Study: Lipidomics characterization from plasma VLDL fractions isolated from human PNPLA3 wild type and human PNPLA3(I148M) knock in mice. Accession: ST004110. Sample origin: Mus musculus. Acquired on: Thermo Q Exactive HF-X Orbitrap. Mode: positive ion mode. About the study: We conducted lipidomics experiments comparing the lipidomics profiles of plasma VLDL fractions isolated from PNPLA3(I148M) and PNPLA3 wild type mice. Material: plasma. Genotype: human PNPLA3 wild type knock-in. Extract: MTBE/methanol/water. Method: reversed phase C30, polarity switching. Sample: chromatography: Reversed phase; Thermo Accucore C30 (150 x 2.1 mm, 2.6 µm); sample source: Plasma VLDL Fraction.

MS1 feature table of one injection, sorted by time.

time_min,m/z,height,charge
21.69,933.785,3.0e5,-
21.70,381.352,9.3e5,1
21.70,278.269,3.9e5,-
21.70,276.107,3.5e5,-
21.70,212.692,2.8e5,-
21.70,212.698,2.6e5,-
21.70,243.170,2.2e5,-
21.72,336.326,5.1e5,-
21.72,381.150,3.2e5,-
21.72,268.102,2.9e5,-
21.72,986.889,2.5e5,-
21.73,282.279,7.5e5,-
21.73,882.793,7.1e5,-
21.73,224.784,5.3e5,-
21.73,729.657,4.2e5,-
21.73,272.970,3.0e5,-
21.73,533.541,2.9e5,-
21.73,425.366,2.8e5,-
21.73,263.149,2.4e5,-
21.73,563.534,2.2e5,-
21.73,255.218,2.2e5,-
21.73,301.162,2.1e5,-
21.75,247.242,1.1e6,-
21.75,666.659,1.0e6,1
21.75,229.195,9.4e5,-
21.75,203.179,9.3e5,-
21.75,201.164,7.9e5,-
21.75,281.197,6.8e5,-
21.75,741.631,6.5e5,-
21.75,290.269,6.5e5,-
21.75,329.246,5.2e5,-
21.75,277.128,5.1e5,-
21.75,203.139,4.9e5,-
21.75,261.242,4.9e5,-
21.75,229.155,4.7e5,-
21.75,313.288,4.4e5,-
21.75,223.192,4.1e5,-
21.75,205.195,4.1e5,-
21.75,279.181,3.9e5,-
21.75,371.315,3.7e5,-
21.75,281.122,3.6e5,-
21.75,360.180,3.4e5,-
21.75,421.351,3.3e5,-
21.75,212.149,3.2e5,-
21.75,255.182,3.1e5,-
21.75,701.583,3.1e5,-
21.75,221.226,3.1e5,-
21.75,265.166,3.0e5,-
21.75,204.159,2.8e5,-
21.75,301.486,2.1e5,-
21.75,453.397,1.9e5,-
21.76,233.226,9.7e5,-
21.76,380.337,9.6e5,1
21.76,217.195,9.0e5,-
21.76,244.191,8.5e5,-
21.76,219.211,8.0e5,-
21.76,735.548,7.9e5,1
21.76,658.596,7.6e5,-
21.76,352.321,7.3e5,-
21.76,261.258,7.2e5,-
21.76,336.311,6.8e5,-
21.76,273.258,6.7e5,-
21.76,231.159,5.8e5,-
21.76,274.274,5.6e5,-
21.76,271.227,5.3e5,-
21.76,251.150,5.1e5,-
21.76,338.217,4.9e5,-
21.76,386.378,4.6e5,-
21.76,227.175,4.5e5,-
21.76,227.212,4.3e5,-
21.76,267.182,4.2e5,-
21.76,363.310,4.1e5,-
21.76,245.226,4.0e5,-
21.76,219.086,3.9e5,-
21.76,307.249,3.5e5,-
21.76,617.635,3.5e5,-
21.76,332.149,3.5e5,-
21.76,964.911,3.5e5,-
21.76,895.809,3.4e5,-
21.76,277.141,3.4e5,-
21.76,455.377,3.3e5,-
21.76,219.145,3.2e5,-
21.76,884.805,3.0e5,-
21.76,637.624,2.8e5,-
21.76,321.265,2.7e5,-
21.76,204.124,2.5e5,-
21.76,295.213,2.1e5,-
21.76,561.572,1.9e5,-
21.77,303.180,1.2e6,-
21.77,954.848,6.4e5,1
21.77,304.249,5.8e5,-
21.77,770.645,4.8e5,-
21.77,354.336,4.6e5,-
21.77,209.154,4.5e5,-
21.77,261.132,4.1e5,-
21.77,226.191,4.1e5,-
21.77,968.884,3.5e5,-
21.77,364.342,3.3e5,-
21.77,295.249,3.2e5,-
21.77,288.253,2.9e5,-
21.77,213.087,2.9e5,-
21.77,235.130,2.8e5,-
21.77,283.213,2.8e5,-
21.77,279.158,2.4e5,-
21.77,673.697,2.2e5,-
21.77,225.207,2.0e5,-
21.77,440.385,1.9e5,-
21.77,212.159,1.7e5,-
21.79,251.187,4.1e5,-
21.79,297.122,3.7e5,-
21.79,934.824,3.5e5,-
21.79,224.781,3.1e5,-
21.79,311.183,2.5e5,-
21.79,340.332,2.5e5,-
21.79,1053.930,2.5e5,-
21.79,600.469,2.1e5,-
21.79,408.332,1.9e5,-
21.80,281.136,5.1e5,-
21.80,510.405,3.4e5,-
21.80,226.951,2.8e5,-
21.80,591.565,2.5e5,-
21.80,746.660,2.4e5,-
21.80,339.178,1.8e5,-
21.82,331.172,4.9e5,-
21.82,882.760,4.5e5,-
21.82,277.239,3.9e5,-
21.82,542.427,2.0e5,-
21.82,261.196,1.9e5,-
21.82,364.305,1.7e5,-
21.83,409.255,4.3e5,-
21.83,265.091,3.4e5,-
21.83,374.303,3.2e5,-
21.83,875.753,3.0e5,-
21.83,409.312,2.7e5,-
21.83,237.134,2.5e5,-
21.83,1080.949,2.5e5,-
21.83,241.129,2.5e5,-
21.83,399.308,2.3e5,-
21.83,344.176,2.2e5,-
21.83,859.761,2.2e5,-
21.83,341.112,2.0e5,-
21.83,1071.940,1.8e5,-
21.83,365.192,1.8e5,-
21.83,341.157,1.7e5,-
21.85,227.114,8.2e5,-
21.85,916.833,7.4e5,1
21.85,250.178,6.9e5,-
21.85,253.141,4.6e5,-
21.85,546.285,4.3e5,-
21.85,413.266,3.7e5,-
21.85,337.105,3.2e5,-
21.85,233.079,3.2e5,-
21.85,392.314,3.1e5,-
21.85,215.079,3.1e5,-
21.85,705.638,3.1e5,-
21.85,1007.864,2.9e5,-
21.85,341.266,2.7e5,-
21.85,350.266,2.6e5,-
21.85,760.668,2.5e5,-
21.85,272.155,2.5e5,-
21.85,940.834,2.5e5,-
21.85,215.126,2.4e5,-
21.85,248.135,2.3e5,-
21.85,430.364,2.2e5,-
21.85,759.674,2.2e5,-
21.85,791.690,2.1e5,-
21.85,299.110,2.1e5,-
21.85,365.136,1.9e5,-
21.85,466.377,1.9e5,-
21.85,323.145,1.8e5,-
21.85,415.303,1.7e5,-
21.85,263.149,1.7e5,-
21.86,285.131,6.7e5,-
21.86,355.282,5.8e5,-
21.86,310.235,3.8e5,-
21.86,858.793,2.8e5,-
21.86,373.183,1.9e5,-
21.88,669.559,4.2e5,1
21.88,254.124,3.7e5,-
21.88,248.045,2.7e5,-
21.88,283.224,2.6e5,-
21.88,739.574,2.2e5,-
21.88,325.161,1.7e5,-
21.89,408.309,8.8e5,-
21.89,255.106,6.5e5,-
21.89,774.692,5.2e5,-
21.89,371.277,4.8e5,-
21.89,397.383,4.3e5,-
21.89,257.124,4.1e5,-
21.89,376.319,2.9e5,-
21.89,438.228,2.9e5,-
21.89,679.575,2.8e5,1
21.89,213.110,2.7e5,-
21.89,914.818,2.5e5,-
21.89,227.100,2.4e5,-
21.89,266.173,2.2e5,-
21.89,685.436,2.2e5,-
21.89,735.640,2.1e5,-
21.89,658.511,2.1e5,-
21.89,981.862,1.7e5,-
